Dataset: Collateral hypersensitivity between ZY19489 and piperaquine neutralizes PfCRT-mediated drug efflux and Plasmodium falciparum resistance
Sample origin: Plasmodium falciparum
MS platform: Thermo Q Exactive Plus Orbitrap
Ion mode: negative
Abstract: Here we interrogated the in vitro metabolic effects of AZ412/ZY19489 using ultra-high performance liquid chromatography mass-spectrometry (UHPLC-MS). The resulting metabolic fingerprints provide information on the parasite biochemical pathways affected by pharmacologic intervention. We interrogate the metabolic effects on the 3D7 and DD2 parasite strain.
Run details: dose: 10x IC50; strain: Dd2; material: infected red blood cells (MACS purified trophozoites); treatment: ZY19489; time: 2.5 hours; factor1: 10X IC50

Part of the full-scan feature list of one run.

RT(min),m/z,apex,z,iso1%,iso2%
21.26,517.366,1.9e5,1,31,-
21.26,370.261,1.6e5,-,-,-
21.26,374.235,1.5e5,1,29,-
21.27,471.381,5.1e5,1,28,-
21.27,429.371,2.3e5,1,23,-
21.27,475.332,2.0e5,1,27,-
21.27,418.370,1.5e5,1,30,-
21.27,391.334,8.2e4,-,-,-
21.28,499.376,4.0e5,1,25,-
21.28,512.444,2.9e5,1,29,-
21.28,323.190,1.6e5,-,-,-
21.28,389.292,1.5e5,-,-,-
21.28,297.244,1.5e5,-,-,-
21.28,257.213,9.4e4,-,-,-
21.28,478.391,7.2e4,-,-,-
21.29,440.258,2.5e5,1,30,33
21.29,460.308,1.4e5,-,-,-
21.29,403.334,1.2e5,-,-,-
21.29,297.255,1.1e5,-,-,-
21.29,417.298,7.9e4,-,-,-
21.30,433.308,6.1e5,1,25,-
21.30,509.433,1.2e5,-,-,-
21.30,467.277,8.8e4,-,-,-
21.30,461.324,8.3e4,-,-,-
21.30,463.331,6.7e4,-,-,-
21.31,433.358,2.3e5,1,26,26
21.31,382.261,2.0e5,1,22,-
21.31,344.281,1.4e5,-,-,-
21.31,460.376,6.6e4,-,-,-
21.32,467.386,1.6e5,-,-,-
21.32,411.360,1.4e5,-,-,-
21.32,416.303,8.7e4,-,-,-
21.32,397.381,8.7e4,-,-,-
21.32,291.197,8.0e4,-,-,-
21.32,402.287,7.7e4,-,-,-
21.32,285.244,7.3e4,-,-,-
21.33,399.360,5.0e5,1,26,-
21.33,431.314,2.2e5,1,23,-
21.33,299.213,6.9e4,-,-,-
21.33,343.297,3.7e5,1,21,-
21.33,414.315,2.8e5,-,-,-
21.33,424.344,2.8e5,1,29,-
21.33,386.271,1.4e5,-,-,-
21.33,416.313,9.8e4,-,-,-
21.33,496.376,8.8e4,-,-,-
21.33,433.321,8.3e4,-,-,-
21.33,378.339,8.2e4,-,-,-
21.33,466.318,8.2e4,-,-,-
21.33,459.232,7.8e4,-,-,-
21.33,405.241,6.7e4,-,-,-
21.34,281.174,1.1e5,-,-,-
21.34,320.201,1.0e5,-,-,-
21.34,484.402,9.2e4,-,-,-
21.34,372.276,7.0e4,-,-,-
21.35,330.229,2.4e5,1,17,-
21.36,335.191,3.5e5,1,19,-
21.36,377.259,2.4e5,1,17,27
21.36,341.282,1.6e5,-,-,-
21.36,465.407,1.0e5,-,-,-
21.36,540.475,6.4e4,-,-,-
21.37,552.475,1.0e5,-,-,-
21.37,500.408,8.5e4,-,-,-
21.37,461.378,8.3e4,-,-,-
21.38,271.228,2.2e5,1,20,-
21.38,391.254,1.7e5,1,24,-
21.38,448.308,9.6e4,-,-,-
21.38,267.233,8.3e4,-,-,-
21.39,323.235,4.9e5,1,19,-
21.39,390.266,3.1e5,1,21,-
21.39,452.303,2.2e5,1,29,-
21.39,373.264,1.6e5,-,-,-
21.39,428.258,1.1e5,-,-,-
21.39,406.224,9.6e4,-,-,-
21.39,330.245,8.5e4,-,-,-
21.39,359.212,8.0e4,-,-,-
21.40,392.282,7.4e4,-,-,-
21.40,455.329,7.0e4,-,-,-
21.41,340.250,2.1e5,1,20,-
21.42,518.404,7.6e4,-,-,-
21.42,519.381,6.5e4,-,-,-
21.43,384.277,2.6e5,1,23,-
21.43,495.379,1.8e5,-,-,-
21.43,474.397,1.6e5,-,-,-
21.43,519.400,1.6e5,1,31,-
21.43,368.329,1.5e5,-,-,-
21.43,364.287,1.2e5,-,-,-
21.43,337.287,1.1e5,-,-,-
21.43,400.263,6.5e4,-,-,-
21.44,425.303,3.4e5,1,27,-
21.44,379.298,3.3e5,1,24,-
21.44,424.308,2.8e5,1,24,32
21.44,404.306,2.1e5,-,-,-
21.44,449.340,1.4e5,1,30,-
21.44,414.335,7.7e4,-,-,-
21.44,415.274,7.6e4,-,-,-
21.45,365.282,2.1e5,1,22,-
21.45,395.365,8.2e4,-,-,-
21.45,407.270,7.6e4,-,-,-
21.46,378.249,4.8e5,-,-,-
21.46,334.241,2.6e5,-,-,-
21.46,377.252,2.2e5,-,-,-
21.46,478.319,9.0e4,-,-,-
21.46,381.313,7.4e4,-,-,-
21.46,438.335,7.4e4,-,-,-
21.46,426.371,7.0e4,-,-,-
21.46,402.287,6.9e4,-,-,-
21.47,258.208,1.2e5,-,-,-
21.47,367.217,1.1e5,-,-,-
21.47,471.418,1.1e5,-,-,-
21.47,487.376,8.0e4,-,-,-
21.47,463.332,7.8e4,-,-,-
21.48,361.251,4.3e5,1,22,-
21.48,427.355,1.7e5,-,-,-
21.48,382.261,1.7e5,1,24,-
21.48,368.282,1.6e5,-,-,-
21.49,483.345,6.1e5,1,27,-
21.49,485.360,3.3e5,1,27,-
21.49,401.259,8.2e4,-,-,-
21.49,461.340,6.6e4,-,-,-
21.51,453.335,3.8e5,1,25,-
21.52,443.386,6.3e5,1,27,-
21.52,297.244,6.1e5,1,20,-
21.52,376.263,4.5e5,1,22,29
21.52,386.292,3.8e5,1,23,14
21.52,299.235,1.6e5,-,-,-
21.52,477.317,1.2e5,-,-,-
21.52,356.301,1.0e5,-,-,-
21.52,438.324,8.8e4,-,-,-
21.52,610.591,8.6e4,1,40,-
21.53,433.309,6.0e5,1,22,-
21.53,402.266,1.4e5,1,29,-
21.53,469.285,1.1e5,-,-,-
21.53,458.269,6.8e4,-,-,-
21.54,455.314,2.7e5,1,26,-
21.55,392.246,1.4e5,1,22,-
21.55,403.297,1.3e5,-,-,-
21.55,510.428,1.1e5,1,33,-
21.56,487.357,9.6e4,-,-,-
21.56,457.285,7.0e4,-,-,-
21.57,425.340,4.7e5,1,27,-
21.57,399.360,3.5e5,-,-,-
21.57,517.440,2.0e5,-,-,-
21.57,672.190,1.5e5,-,-,-
21.57,412.392,9.4e4,-,-,-
21.58,393.313,3.6e5,1,24,-
21.58,790.128,1.6e5,1,39,-
21.58,511.376,1.3e5,-,-,-
21.58,561.447,7.9e4,-,-,-
21.58,533.433,7.4e4,-,-,-
21.59,632.174,4.1e5,1,38,76
21.59,269.213,3.7e5,1,20,-
21.59,411.243,7.2e4,-,-,-
21.60,471.381,5.5e5,1,28,-
21.60,644.195,1.5e5,1,35,-
21.60,650.140,1.3e5,1,35,28
21.60,660.169,9.8e4,1,45,-
21.60,417.221,8.0e4,-,-,-
21.60,668.172,7.5e4,-,-,-
21.61,306.208,4.7e5,1,19,-
21.61,474.264,1.0e5,-,-,-
21.61,313.250,7.9e4,-,-,-
21.62,361.272,8.3e4,-,-,-
21.63,372.313,8.5e4,-,-,-
21.64,299.260,4.1e5,1,20,-
21.64,531.456,2.0e5,1,33,-
21.64,371.329,1.8e5,1,25,-
21.64,472.413,1.3e5,-,-,-
21.64,489.278,6.6e4,-,-,-
21.65,431.313,3.9e5,1,20,-
21.65,403.275,1.6e5,-,-,-
21.65,407.270,1.3e5,-,-,-
21.65,499.340,1.2e5,-,-,-
21.65,416.302,8.4e4,-,-,-
21.65,477.371,7.7e4,-,-,-
21.65,475.296,7.5e4,-,-,-
21.65,417.298,6.9e4,-,-,-
21.66,404.306,3.0e5,-,-,-
21.66,512.408,1.1e5,1,32,-
21.66,431.324,7.7e4,-,-,-
21.67,519.400,3.9e5,1,27,-
21.67,378.249,1.6e5,-,-,-
21.67,334.241,1.6e5,-,-,-
21.67,406.303,1.0e5,-,-,-
21.67,377.252,8.2e4,-,-,-
21.68,304.229,3.9e5,1,21,-
21.68,495.379,3.3e5,-,-,-
21.68,518.404,2.1e5,-,-,-
21.68,364.298,7.1e4,-,-,-
21.69,474.397,3.7e5,-,-,-
21.70,445.321,1.9e5,1,31,-
21.70,471.345,1.4e5,-,-,-
21.70,487.412,6.7e4,-,-,-
21.71,468.353,1.7e5,-,-,-
21.71,373.264,1.6e5,-,-,-
21.71,496.384,7.3e4,-,-,-
21.71,472.340,7.1e4,-,-,-
21.71,408.332,6.7e4,-,-,-
21.71,376.287,6.5e4,-,-,-
21.73,395.365,2.8e5,1,24,-
21.73,412.319,1.0e5,-,-,-
21.73,431.342,8.8e4,-,-,-
21.74,443.386,3.9e5,1,27,-
21.74,397.381,3.7e5,1,26,-
21.74,460.376,2.9e5,1,25,-
21.74,441.334,2.6e5,1,26,-
21.74,495.345,1.2e5,1,32,-
21.74,792.722,1.1e5,1,54,-
21.75,337.206,4.4e5,1,17,-
21.75,528.475,3.3e5,1,30,-
21.75,458.361,6.6e4,-,-,-
21.76,466.318,1.2e5,-,-,-
21.76,466.391,1.0e5,-,-,-
21.77,424.344,4.6e5,1,29,-
21.77,414.316,4.2e5,-,-,-
21.77,416.313,1.3e5,1,27,-
21.77,330.266,9.6e4,-,-,-
21.77,314.271,9.0e4,-,-,-
21.77,501.355,7.7e4,-,-,-
21.78,454.355,2.4e5,1,26,-
21.78,378.339,1.7e5,-,-,-
21.78,429.370,1.2e5,-,-,-
21.79,332.224,1.3e5,-,-,-
21.79,394.333,7.9e4,-,-,-
21.80,448.308,9.2e4,-,-,-
21.80,468.334,7.2e4,-,-,-
21.81,540.439,9.9e4,-,-,-
21.81,533.361,9.0e4,-,-,-
21.82,307.195,4.8e5,1,16,-
21.82,401.303,3.8e5,1,24,-
21.82,326.271,2.0e5,1,20,-
21.82,418.293,1.7e5,-,-,-
21.82,337.287,1.6e5,1,21,-
21.82,473.396,1.1e5,-,-,-
21.82,349.250,1.1e5,-,-,-
21.82,409.272,7.1e4,-,-,-
21.83,339.201,6.2e5,1,22,-
21.83,537.426,1.4e5,-,-,-
21.83,516.444,1.2e5,-,-,-
21.83,344.281,1.1e5,-,-,-
21.83,443.350,8.7e4,-,-,-
21.84,470.397,4.2e5,1,30,-
21.84,510.417,6.9e4,-,-,-
21.85,366.227,1.3e5,-,-,-
21.86,517.440,5.1e5,1,29,-
21.86,346.241,4.3e5,1,15,-
21.86,417.334,1.7e5,1,23,-
21.86,364.287,1.4e5,1,23,-
21.86,481.365,1.1e5,-,-,-
21.86,449.352,8.8e4,-,-,-
21.86,653.303,8.4e4,-,-,-
21.86,345.244,8.2e4,-,-,-
21.86,290.213,6.5e4,-,-,-
21.86,552.402,6.5e4,-,-,-
21.87,271.228,3.7e5,1,18,-
21.87,390.249,2.6e5,1,18,-
21.87,357.313,2.5e5,1,24,-
21.87,554.455,1.3e5,1,28,-
21.87,561.447,1.1e5,-,-,-
21.87,489.278,1.1e5,1,33,-
21.87,313.239,1.0e5,-,-,-
21.87,365.246,6.6e4,-,-,-
21.88,420.277,2.5e5,1,25,-
21.88,403.319,1.5e5,1,19,-
21.88,345.277,7.1e4,-,-,-
21.89,459.337,1.6e5,1,27,24
21.89,487.263,8.9e4,1,38,-
21.90,427.375,1.5e5,1,37,-
21.91,286.239,3.8e5,1,19,-
21.92,757.669,1.7e5,1,46,68
21.92,561.407,1.0e5,1,30,-
21.93,532.419,4.6e5,-,-,-
21.93,855.790,4.2e5,1,56,16
21.93,877.772,1.8e5,1,58,-
21.93,485.350,9.6e4,-,-,-
21.93,625.338,9.5e4,-,-,-
21.93,503.424,8.2e4,-,-,-
21.93,604.418,8.1e4,-,-,-
21.93,560.411,8.0e4,-,-,-
21.93,531.423,6.9e4,-,-,-
21.93,547.431,6.6e4,-,-,-
21.93,605.414,6.4e4,-,-,-
21.94,523.379,3.4e5,1,27,-
21.94,493.400,1.5e5,1,25,-
21.94,449.339,1.5e5,1,29,-
21.94,416.284,1.0e5,-,-,-
21.94,452.339,8.6e4,-,-,-
21.95,492.407,2.3e5,1,28,16
21.95,441.406,1.3e5,1,27,-
21.95,487.357,1.0e5,-,-,-
21.95,460.290,9.3e4,-,-,-
21.95,785.700,6.9e4,-,-,-
21.96,425.340,4.5e5,1,23,-
21.96,485.433,1.8e5,1,32,-
21.96,510.428,7.4e4,-,-,-
21.97,373.272,1.2e5,-,-,-
21.97,338.271,2.8e5,1,20,-
21.97,381.233,2.3e5,1,16,-
21.97,266.213,2.1e5,1,16,-
21.97,442.366,1.6e5,1,21,-
21.97,408.277,1.5e5,1,28,-
21.97,527.444,9.4e4,-,-,-
21.97,453.407,8.4e4,-,-,-
21.98,339.302,2.7e5,1,24,-
21.98,500.371,8.3e4,-,-,-
21.99,478.318,1.1e5,-,-,-
21.99,425.267,9.2e4,-,-,-
22.01,379.298,9.1e4,-,-,-
22.02,272.224,5.1e5,1,18,-
22.02,324.255,1.3e5,-,-,-
22.02,507.345,9.5e4,1,38,-
22.02,378.249,6.6e4,-,-,-
22.03,499.340,8.2e4,-,-,-
22.03,393.279,7.6e4,-,-,-
22.04,433.357,2.8e5,1,26,-
22.04,339.291,1.4e5,1,20,-
22.04,397.381,1.4e5,1,32,-
22.04,460.377,1.0e5,-,-,-
22.04,449.352,7.2e4,-,-,-
22.05,483.345,4.0e5,1,28,-
22.05,495.379,3.9e5,1,26,-
22.05,474.397,3.7e5,-,-,-
22.05,519.400,3.2e5,1,29,-
22.05,518.404,1.5e5,-,-,-
22.05,509.363,1.5e5,1,27,-
22.05,361.258,1.4e5,-,-,-
22.05,827.759,7.8e4,1,46,-
22.05,423.385,7.4e4,-,-,-
22.05,561.447,7.0e4,-,-,-
22.05,360.262,6.4e4,-,-,-
22.06,317.251,4.6e5,1,19,-
22.06,337.237,1.9e5,1,21,-
22.06,597.306,1.7e5,1,27,-
22.07,304.229,6.1e5,1,19,-
22.07,428.314,2.2e5,1,19,-
22.07,459.337,1.4e5,1,36,32
22.07,316.255,1.2e5,-,-,-
22.09,359.293,1.4e5,-,-,-
22.11,596.575,1.5e5,1,39,-
22.11,425.259,1.5e5,-,-,-
22.11,393.350,8.4e4,1,26,-
22.11,395.365,8.2e4,-,-,-
22.12,541.460,7.2e4,-,-,-
22.15,470.398,2.2e5,1,28,-
22.15,431.342,1.8e5,1,24,-
22.15,427.319,1.5e5,1,23,-
22.15,340.250,9.2e4,-,-,-
22.15,447.362,8.8e4,-,-,-
22.15,522.285,8.5e4,-,-,-
22.16,299.260,8.2e4,-,-,-
22.19,408.313,1.0e5,1,29,-
22.19,412.308,7.8e4,-,-,-
22.20,382.298,3.7e5,1,24,-
22.20,528.476,1.7e5,1,34,-
22.20,297.244,1.6e5,1,21,-
22.22,427.356,9.3e4,1,24,-
22.24,469.402,3.7e5,1,28,-
22.24,346.240,1.4e5,1,23,-
22.26,481.402,2.6e5,1,29,-
22.26,521.397,1.9e5,1,28,-
22.26,552.476,1.6e5,1,34,-
22.26,537.392,1.4e5,1,30,-
22.26,501.356,1.3e5,1,30,-
22.26,406.345,8.7e4,-,-,-
22.26,538.460,6.9e4,-,-,-
22.27,434.292,2.2e5,1,30,-
22.27,415.355,1.6e5,1,23,-
22.27,476.280,9.4e4,1,24,28
22.27,500.324,8.6e4,-,-,-
22.27,555.495,7.2e4,-,-,-
22.28,485.361,4.3e5,1,27,-
22.28,455.351,3.2e5,1,27,-
22.28,348.219,6.5e4,-,-,-
22.29,351.222,2.2e5,1,18,-
22.30,478.391,1.7e5,1,29,-
22.33,492.407,3.8e5,1,31,-
22.33,472.413,6.5e4,-,-,-
22.34,526.460,2.3e5,1,35,-
22.34,338.271,2.2e5,1,22,-
22.35,299.260,8.6e4,-,-,-
22.36,321.211,4.0e5,1,15,-
22.36,498.355,1.3e5,1,25,-
22.37,485.350,1.0e5,-,-,-
22.39,493.400,1.9e5,1,27,-
22.39,428.378,7.2e4,-,-,-
22.39,547.431,7.0e4,-,-,-
22.40,532.419,4.7e5,-,-,-
22.40,855.790,4.2e5,1,60,18
22.40,523.379,3.5e5,1,29,-
22.40,877.771,2.5e5,1,52,15
22.40,561.407,1.1e5,1,39,-
22.40,759.667,1.1e5,1,53,-
22.40,560.411,9.0e4,-,-,-
22.40,503.424,8.2e4,-,-,-
22.40,604.418,7.0e4,-,-,-
22.40,605.414,6.8e4,-,-,-
22.41,363.222,4.5e5,1,19,-
22.41,783.696,1.3e5,1,48,-
22.41,625.337,1.0e5,-,-,-
22.41,525.368,6.7e4,-,-,-
22.42,391.274,3.2e5,1,22,30
22.44,297.244,1.6e5,1,22,-
22.44,427.456,6.4e4,-,-,-
